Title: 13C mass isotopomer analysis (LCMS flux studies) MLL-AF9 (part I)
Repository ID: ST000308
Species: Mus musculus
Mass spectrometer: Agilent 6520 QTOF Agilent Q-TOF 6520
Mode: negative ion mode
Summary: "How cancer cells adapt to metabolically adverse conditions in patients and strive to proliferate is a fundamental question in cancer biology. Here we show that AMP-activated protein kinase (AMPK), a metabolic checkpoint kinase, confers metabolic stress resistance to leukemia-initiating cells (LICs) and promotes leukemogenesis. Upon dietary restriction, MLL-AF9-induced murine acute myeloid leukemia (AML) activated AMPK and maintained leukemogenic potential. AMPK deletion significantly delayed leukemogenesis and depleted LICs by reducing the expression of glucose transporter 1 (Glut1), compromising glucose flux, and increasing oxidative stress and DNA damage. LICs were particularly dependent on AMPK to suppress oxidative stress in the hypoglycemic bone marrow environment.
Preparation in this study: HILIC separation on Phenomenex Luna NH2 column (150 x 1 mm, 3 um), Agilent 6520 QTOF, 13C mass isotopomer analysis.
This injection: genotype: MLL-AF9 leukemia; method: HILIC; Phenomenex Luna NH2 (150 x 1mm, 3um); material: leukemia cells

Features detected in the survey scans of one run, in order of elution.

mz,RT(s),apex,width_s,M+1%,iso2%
767.506,183,1.3e3,10,-,-
407.350,184,3.4e3,15,35,-
341.218,184,2.3e3,9,-,-
443.319,184,2.0e3,10,-,-
711.476,184,1.5e3,6,-,-
416.284,184,1.4e3,14,-,-
694.470,184,1.2e3,17,-,-
756.519,185,2.2e3,49,-,-
723.491,185,2.0e3,18,-,-
317.221,185,2.0e3,14,-,-
687.416,185,2.0e3,10,-,-
409.272,185,1.9e3,19,-,-
397.306,185,1.9e3,13,-,-
754.525,185,1.7e3,54,-,-
735.508,185,1.4e3,4,-,-
493.337,186,3.4e3,15,-,-
569.368,186,2.6e3,13,56,-
377.235,186,2.5e3,9,-,-
836.561,186,2.3e3,46,58,-
341.221,186,2.2e3,11,-,-
734.521,186,1.6e3,9,-,-
492.343,187,5.0e3,19,-,-
321.237,187,2.6e3,19,-,-
403.308,187,2.5e3,7,-,-
518.358,187,2.1e3,17,-,-
711.491,187,1.8e3,7,-,-
803.464,187,1.6e3,16,-,-
809.536,187,1.2e3,28,-,-
690.430,188,4.1e3,14,-,-
691.448,188,3.9e3,18,55,-
386.273,188,2.0e3,15,-,-
792.549,188,1.9e3,27,-,-
211.076,188,1.8e3,17,-,-
277.214,188,1.6e3,10,-,-
749.395,188,1.5e3,12,-,-
171.101,188,1.4e3,20,-,-
661.396,189,5.7e3,13,49,25
383.351,189,4.8e3,16,33,-
270.250,189,4.0e3,14,-,-
748.506,189,2.9e3,25,45,-
